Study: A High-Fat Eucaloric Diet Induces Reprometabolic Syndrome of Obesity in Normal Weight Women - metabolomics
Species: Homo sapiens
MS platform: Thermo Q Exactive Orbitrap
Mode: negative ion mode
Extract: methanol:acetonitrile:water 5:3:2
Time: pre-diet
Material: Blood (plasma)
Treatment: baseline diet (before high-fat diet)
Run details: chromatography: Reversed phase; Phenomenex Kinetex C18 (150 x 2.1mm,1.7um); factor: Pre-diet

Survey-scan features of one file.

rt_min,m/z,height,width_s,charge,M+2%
3.83,289.946,4.3e4,2,-,-
3.83,786.531,3.8e4,3,-,-
3.83,272.884,1.9e5,11,-,-
3.83,638.278,1.0e5,5,1,-
3.83,236.977,7.2e4,10,-,-
3.83,506.326,5.7e4,4,-,-
3.83,302.964,4.7e4,8,-,-
3.83,552.332,4.7e4,5,-,-
3.83,241.145,4.7e4,7,-,-
3.83,171.048,4.5e4,14,-,-
3.83,176.895,3.6e4,3,-,-
3.84,131.081,2.1e5,9,-,-
3.84,165.019,1.3e5,7,-,-
3.84,143.070,8.2e4,27,-,-
3.84,235.979,7.6e4,13,-,-
3.84,640.294,6.8e4,6,-,-
3.84,171.138,5.8e4,24,-,-
3.84,114.055,5.7e4,5,-,-
3.84,171.077,4.5e4,29,-,-
3.84,303.961,4.5e4,3,-,-
3.84,201.113,3.6e4,6,-,-
3.84,500.279,3.6e5,5,1,-
3.84,299.099,2.1e5,10,-,-
3.84,115.039,2.0e5,28,-,-
3.84,192.911,1.7e5,18,-,-
3.84,145.061,1.1e5,4,-,-
3.84,171.498,6.4e4,8,-,-
3.84,203.030,5.9e4,8,-,-
3.84,622.335,4.5e4,7,-,-
3.84,137.966,4.2e4,2,-,-
3.84,213.085,4.2e4,3,-,-
3.84,221.082,4.1e4,6,-,-
3.84,175.079,3.4e4,6,-,-
3.85,344.006,1.2e5,8,-,-
3.86,233.867,1.3e5,8,-,-
3.86,119.043,5.3e4,19,-,-
3.86,131.060,5.1e4,20,-,-
3.86,237.089,4.7e4,6,-,-
3.86,160.070,4.1e4,6,-,-
3.86,213.935,4.0e4,16,-,-
3.86,141.030,3.8e4,4,-,-
3.86,241.217,3.4e4,3,-,-
3.86,232.869,1.2e5,12,-,-
3.86,171.102,9.1e4,12,-,-
3.86,142.943,7.7e4,10,-,-
3.87,108.055,3.3e5,7,-,-
3.87,81.044,1.6e5,23,-,-
3.87,201.135,1.2e5,4,-,-
3.87,123.066,1.0e5,4,-,-
3.87,157.086,8.0e4,18,-,-
3.87,365.219,7.2e4,6,-,-
3.87,234.865,5.7e4,12,-,-
3.87,149.082,5.4e4,6,-,-
3.87,178.965,4.7e4,17,-,-
3.87,197.083,4.3e4,2,-,-
3.87,119.932,4.2e4,6,-,-
3.87,151.070,4.2e4,4,-,-
3.87,295.228,3.9e4,4,-,-
3.87,148.070,3.5e4,3,-,-
3.87,172.070,3.0e4,5,-,-
3.87,239.078,3.5e5,14,-,-
3.87,271.941,2.7e5,17,-,-
3.87,281.249,2.3e5,6,1,-
3.87,103.002,1.7e5,6,-,-
3.87,219.851,1.1e5,15,-,-
3.87,612.262,8.8e4,4,1,-
3.87,279.233,8.6e4,6,-,-
3.87,88.039,7.1e4,4,-,-
3.87,116.071,6.9e4,5,-,-
3.87,174.863,6.7e4,4,-,-
3.87,227.202,6.5e4,8,-,-
3.87,297.244,6.4e4,7,-,-
3.87,305.198,4.0e4,5,-,-
3.88,116.923,2.5e5,5,-,-
3.88,146.024,7.2e4,11,-,-
3.88,288.948,5.3e4,9,-,-
3.88,299.045,5.2e4,11,-,-
3.88,175.861,4.4e4,8,-,-
3.88,137.054,4.3e4,6,-,-
3.88,311.897,3.6e4,5,-,-
3.88,105.044,4.1e5,24,-,-
3.88,104.024,2.3e5,3,-,-
3.88,90.008,1.8e5,1,-,-
3.88,80.024,1.5e5,9,-,-
3.88,110.043,1.4e5,28,-,-
3.88,94.040,1.1e5,4,-,-
3.88,176.082,6.0e4,23,-,-
3.88,211.073,4.7e4,2,-,-
3.88,146.046,4.7e4,4,-,-
3.88,172.051,4.4e4,3,-,-
3.88,115.014,4.3e4,2,-,-
3.88,134.054,4.1e4,2,-,-
3.88,227.105,3.9e4,5,-,-
3.88,131.045,3.7e4,4,-,-
3.88,205.966,3.6e4,4,-,-
3.88,199.062,3.4e4,3,-,-
3.88,129.045,3.3e4,4,-,-
3.88,164.065,3.3e4,3,-,-
3.88,221.963,2.8e4,9,-,-
3.89,99.007,3.8e4,14,-,-
3.89,112.936,3.7e4,5,-,-
3.90,228.064,8.1e4,3,-,-
3.90,242.080,5.9e4,7,-,-
3.90,104.034,5.6e4,7,-,-
3.90,116.940,4.6e4,6,-,-
3.90,202.029,3.6e4,2,-,-
3.90,119.961,3.4e4,8,-,-
3.90,162.934,1.4e5,18,-,-
3.90,325.913,6.8e4,9,-,-
3.90,168.042,5.9e4,6,-,-
3.90,269.013,3.9e4,4,-,-
3.90,242.176,3.1e4,5,-,-
3.91,300.913,4.7e4,3,-,-
3.91,112.998,3.3e4,5,-,-
3.92,221.958,4.4e5,15,-,-
3.92,177.967,4.4e5,15,-,-
3.92,257.925,4.3e5,18,-,-
3.92,160.938,3.1e5,17,-,-
3.92,118.923,2.6e5,6,-,-
3.92,206.944,2.5e5,16,-,-
3.92,232.925,2.3e5,11,-,-
3.92,222.956,2.1e5,16,-,-
3.92,207.942,2.1e5,14,-,-
3.92,72.992,2.1e5,11,-,-
3.92,176.949,2.0e5,15,-,-
3.92,116.924,2.0e5,2,-,-
3.92,234.920,1.7e5,10,-,-
3.92,176.970,1.5e5,22,-,-
3.92,174.933,1.3e5,15,-,-
3.92,130.086,1.2e5,6,-,-
3.92,211.919,1.0e5,15,-,-
3.92,149.936,7.7e4,15,-,-
3.92,130.964,7.6e4,15,-,-
3.92,98.971,7.1e4,4,-,-
3.92,146.994,7.0e4,6,-,-
3.92,238.969,6.9e4,14,-,-
3.92,290.964,6.7e4,6,-,-
3.92,169.123,6.5e4,4,-,-
3.92,292.946,6.1e4,11,-,-
3.92,210.900,6.0e4,12,-,-
3.92,240.982,5.3e4,5,-,-
3.92,292.891,4.7e4,11,-,-
3.92,276.949,4.4e4,5,-,-
3.92,176.894,4.2e4,12,-,-
3.92,273.884,4.0e4,13,-,-
3.92,240.161,3.8e4,4,-,-
3.92,157.005,3.7e4,3,-,-
3.92,304.980,3.4e4,4,-,-
3.92,118.943,3.3e4,8,-,-
3.92,137.966,3.2e4,10,-,-
3.92,130.956,3.2e4,15,-,-
3.92,164.071,3.2e4,4,-,-
3.92,113.059,3.0e4,4,-,-
3.92,242.941,2.8e4,2,-,-
3.92,163.952,2.0e5,18,-,-
3.92,274.879,6.6e4,3,-,-
3.92,254.997,6.4e4,6,-,-
3.92,161.010,4.6e4,7,-,-
3.92,162.930,4.2e4,4,-,-
3.92,256.959,3.7e4,5,-,-
3.92,208.934,3.2e4,7,-,-
3.94,312.899,4.2e4,7,-,-
3.94,162.967,5.8e4,4,-,-
3.94,240.945,4.8e4,6,-,-
3.94,212.901,4.3e4,7,-,-
3.94,270.975,3.9e4,4,-,-
3.94,124.039,3.8e4,4,-,-
3.94,116.962,3.8e4,5,-,-
3.94,272.939,3.3e4,14,-,-
3.95,233.924,3.7e4,8,-,-
3.95,222.961,2.6e4,2,-,-
3.96,116.924,1.7e5,2,-,-
3.96,84.021,3.9e4,8,-,-
3.97,146.922,7.4e4,13,-,-
3.97,173.008,3.5e4,5,-,-
3.98,208.940,9.7e4,15,-,-
3.98,310.903,7.0e4,13,-,-
3.98,125.071,6.7e4,17,-,-
3.98,161.936,3.8e4,5,-,-
3.98,129.045,3.8e4,14,-,-
3.99,243.909,3.5e5,16,-,-
3.99,196.885,1.9e5,14,-,-
3.99,161.913,1.5e5,12,-,-
3.99,132.029,9.4e4,15,-,-
3.99,116.948,8.6e4,15,-,-
3.99,289.897,7.9e4,17,-,-
3.99,193.926,7.4e4,14,-,-
3.99,117.066,6.9e4,17,-,-
3.99,199.919,6.8e4,12,-,-
3.99,192.928,5.7e4,14,-,-
3.99,96.975,5.1e4,11,-,-
3.99,106.043,4.9e4,9,-,-
3.99,135.038,4.5e4,18,-,-
3.99,160.070,4.3e4,1,-,-
3.99,147.920,4.1e4,15,-,-
3.99,148.918,3.9e4,12,-,-
3.99,199.883,3.7e4,10,-,-
3.99,146.046,3.6e4,7,-,-
3.99,242.105,3.5e4,11,-,-
3.99,191.947,3.3e4,4,-,-
3.99,116.936,3.2e4,2,-,-
4.00,300.900,3.4e4,7,-,-
4.01,316.890,6.0e4,8,-,-
4.01,215.914,3.4e4,6,-,-
4.01,213.899,3.1e4,4,-,-
4.01,116.914,3.1e4,2,-,-
4.01,90.932,3.0e4,7,-,-
4.01,108.038,3.0e4,6,-,-
4.01,190.949,2.6e4,3,-,-
4.01,275.881,1.4e5,14,-,-
4.01,188.949,3.7e4,5,-,-
4.01,196.977,3.5e4,2,-,-
4.01,217.020,3.1e4,3,-,-
4.02,270.943,6.6e4,22,-,-
4.02,199.850,3.8e4,8,-,-
4.02,199.073,3.2e4,9,-,-
4.02,111.007,2.6e4,6,-,-
4.03,290.895,5.1e4,18,-,-
4.03,116.941,3.2e4,3,-,-
4.03,98.955,8.7e4,13,-,-
4.03,104.034,3.1e4,5,-,-
4.03,203.067,2.8e4,6,-,-
4.04,217.854,3.2e5,10,-,-
4.04,162.066,2.8e5,22,-,-
4.04,135.894,2.4e5,14,-,-
4.04,116.924,1.8e5,10,-,-
4.04,133.040,1.8e5,19,-,-
4.04,135.055,1.8e5,26,-,-
4.04,197.903,1.2e5,15,-,-
4.04,202.073,1.2e5,15,-,-
4.04,115.029,1.2e5,17,-,-
4.04,218.853,9.6e4,18,-,-
4.04,137.891,8.9e4,11,-,-
4.04,214.073,8.8e4,14,-,-
4.04,191.093,8.5e4,14,-,-
4.04,113.071,6.2e4,12,-,-
4.04,155.035,5.6e4,16,-,-
4.04,276.880,4.8e4,10,-,-
4.04,215.094,4.7e4,9,-,-
4.04,258.923,4.1e4,16,-,-
4.04,134.054,3.8e4,11,-,-
4.04,218.068,3.7e4,16,-,-
4.04,213.078,3.6e4,11,-,-
4.04,211.073,3.3e4,3,-,-
4.04,201.089,3.2e4,4,-,-
4.04,131.035,4.3e5,19,-,-
4.04,175.062,3.1e5,18,-,-
4.04,189.078,1.9e5,23,-,-
4.04,146.035,1.6e5,21,-,-
4.04,173.046,1.3e5,16,-,-
4.04,201.078,1.1e5,12,-,-
4.04,156.056,1.1e5,21,-,-
4.04,174.067,1.0e5,17,-,-
4.04,216.089,8.9e4,19,-,-
4.04,228.089,8.2e4,7,-,-
4.04,204.089,7.8e4,9,-,-
4.04,147.055,7.1e4,15,-,-
4.04,210.078,7.1e4,19,-,-
4.04,196.062,5.7e4,8,-,-
4.04,217.073,5.7e4,16,-,-
4.04,230.105,5.4e4,16,-,-
4.04,199.062,5.2e4,15,-,-
4.04,226.073,5.1e4,12,-,-
4.04,243.100,4.4e4,9,-,-
4.04,200.057,4.3e4,21,-,-
4.04,115.006,4.3e4,27,-,-
4.04,160.070,3.4e4,4,-,-
4.04,170.046,3.3e4,6,-,-
4.06,151.070,3.8e4,14,-,-
4.06,307.908,2.6e4,2,-,-
4.06,196.895,7.7e4,9,-,-
4.06,164.065,4.2e4,14,-,-
4.06,255.100,3.0e4,6,-,-
4.07,316.779,8.3e4,5,-,-
4.07,176.057,5.1e4,21,-,-
4.07,84.021,5.1e4,18,-,-
4.07,127.039,4.4e4,31,-,-
4.07,178.073,4.1e4,14,-,-
4.07,192.089,3.6e4,3,-,-
4.07,317.779,3.0e4,3,-,-
4.07,112.998,2.9e4,6,-,-
4.08,139.061,5.4e4,21,-,-
4.08,146.046,4.3e4,8,-,-
4.08,172.070,3.4e4,8,-,-
4.08,92.013,3.4e4,15,-,-
4.08,174.946,3.4e5,18,-,-
4.08,132.922,2.2e5,33,-,-
4.08,200.858,1.6e5,10,-,-
4.08,214.859,1.5e5,9,-,-
4.08,111.055,1.3e5,29,-,-
4.08,78.958,1.3e5,14,-,-
4.08,90.008,1.2e5,14,-,-
4.08,338.796,1.1e5,14,-,-
4.08,132.899,1.1e5,12,-,-
4.08,292.837,9.9e4,6,-,-
4.08,337.797,9.2e4,17,-,-
4.08,288.899,8.4e4,11,-,-
4.08,210.921,7.4e4,14,-,-
4.08,168.077,7.0e4,18,-,-
4.08,336.796,5.8e4,11,-,-
4.08,342.799,5.6e4,19,-,-
4.08,242.912,4.7e4,16,-,-
4.08,153.913,4.5e4,20,-,-
4.08,204.928,3.6e4,3,-,-
4.08,149.071,3.3e4,13,-,-
4.08,84.989,3.3e4,5,-,-
4.08,236.977,3.1e4,4,-,-
4.08,157.005,3.0e4,3,-,-
4.08,122.043,2.9e4,3,-,-
4.08,165.019,2.8e4,5,-,-
4.09,93.008,2.1e5,22,-,-
4.09,340.796,1.5e5,11,-,-
4.09,285.990,1.0e5,9,-,-
4.09,334.798,8.4e4,15,-,-
4.09,256.927,7.9e4,20,-,-
4.09,274.884,7.8e4,13,-,-
4.09,66.008,6.8e4,19,-,-
4.09,196.905,5.9e4,15,-,-
4.09,96.044,4.6e4,22,-,-
4.09,77.013,4.3e4,15,-,-
4.09,293.892,4.1e4,12,-,-
4.09,165.066,3.9e4,12,-,-
4.09,195.088,3.8e4,8,-,-
4.09,179.093,3.7e4,7,-,-
4.09,154.974,3.5e4,8,-,-
4.09,212.917,3.5e4,3,-,-
4.09,108.027,3.4e4,4,-,-
4.09,206.068,3.0e4,9,-,-
4.10,215.914,2.9e4,4,-,-
4.10,112.050,9.7e4,19,-,-
4.10,124.039,4.6e4,24,-,-
4.10,121.003,3.5e4,20,-,-
4.11,178.061,1.5e5,27,-,-
4.11,132.019,6.7e4,18,-,-
4.11,126.066,5.6e4,22,-,-
4.11,190.062,5.3e4,19,-,-
4.11,142.061,4.1e4,21,-,-
4.11,209.068,2.8e4,3,-,-
4.11,240.089,2.5e4,4,-,-
4.11,99.044,2.4e4,4,-,-
4.11,339.797,7.2e4,20,-,-
4.11,182.961,6.4e4,8,-,-
4.11,178.950,5.1e4,18,-,-
4.11,123.038,4.7e4,20,-,-
4.11,196.062,3.9e4,3,-,-
4.11,246.100,3.2e4,6,-,-
4.12,191.057,8.9e4,21,-,-
4.12,242.930,7.6e4,9,-,-
4.12,153.066,5.3e4,27,-,-
4.13,240.933,3.6e5,19,-,-
4.13,254.949,2.3e5,9,-,-
4.13,160.051,2.1e5,19,-,-
4.13,119.024,2.1e5,22,-,-
4.13,223.977,1.8e5,9,-,-
4.13,161.046,1.7e5,18,-,-
4.13,159.014,1.6e5,9,-,-
4.13,209.961,1.6e5,9,-,-
4.13,238.990,1.1e5,9,-,-
4.13,237.992,1.1e5,7,-,-
4.13,137.046,1.0e5,22,-,-
4.13,158.035,8.1e4,12,-,-
4.13,192.077,7.0e4,27,-,-
4.13,172.051,6.6e4,10,-,-
4.13,232.084,5.5e4,17,-,-
4.13,256.946,5.3e4,9,-,-
4.13,149.054,5.2e4,17,-,-
4.13,163.050,5.2e4,17,-,-
4.13,272.959,5.2e4,8,-,-
4.13,196.977,4.8e4,6,-,-
4.13,177.041,4.7e4,20,-,-
4.13,219.088,4.7e4,17,-,-
4.13,208.072,4.5e4,15,-,-
4.13,262.881,4.2e4,8,-,-
4.13,186.067,4.0e4,4,-,-
4.13,258.941,3.9e4,5,-,-
4.13,145.040,3.8e4,5,-,-
4.13,214.933,3.6e4,6,-,-
4.13,234.100,3.4e4,5,-,-
4.13,162.964,3.3e4,6,-,-
4.13,140.034,3.3e4,16,-,-
4.13,189.013,3.3e4,6,-,-
4.13,224.966,3.2e4,5,-,-
4.13,314.916,3.0e4,5,-,-
4.13,244.925,1.1e5,6,-,-
4.13,241.933,6.9e4,9,-,-
4.13,230.909,6.0e4,19,-,-
4.13,164.934,6.0e4,6,-,-
4.13,255.949,4.6e4,13,-,-
4.13,170.978,4.3e4,10,-,-
4.13,198.918,4.3e4,10,-,-
4.13,276.897,3.2e4,6,-,-
4.14,98.035,1.8e5,25,-,-
4.14,207.088,5.6e4,20,-,-
4.14,156.041,3.2e4,4,-,-
4.14,188.082,2.8e4,3,-,-
4.14,121.039,4.1e5,22,-,-
4.14,189.007,2.6e5,8,-,-
4.14,144.998,2.3e5,9,1,12
4.14,188.010,2.1e5,8,-,-
4.14,224.974,2.1e5,9,-,-
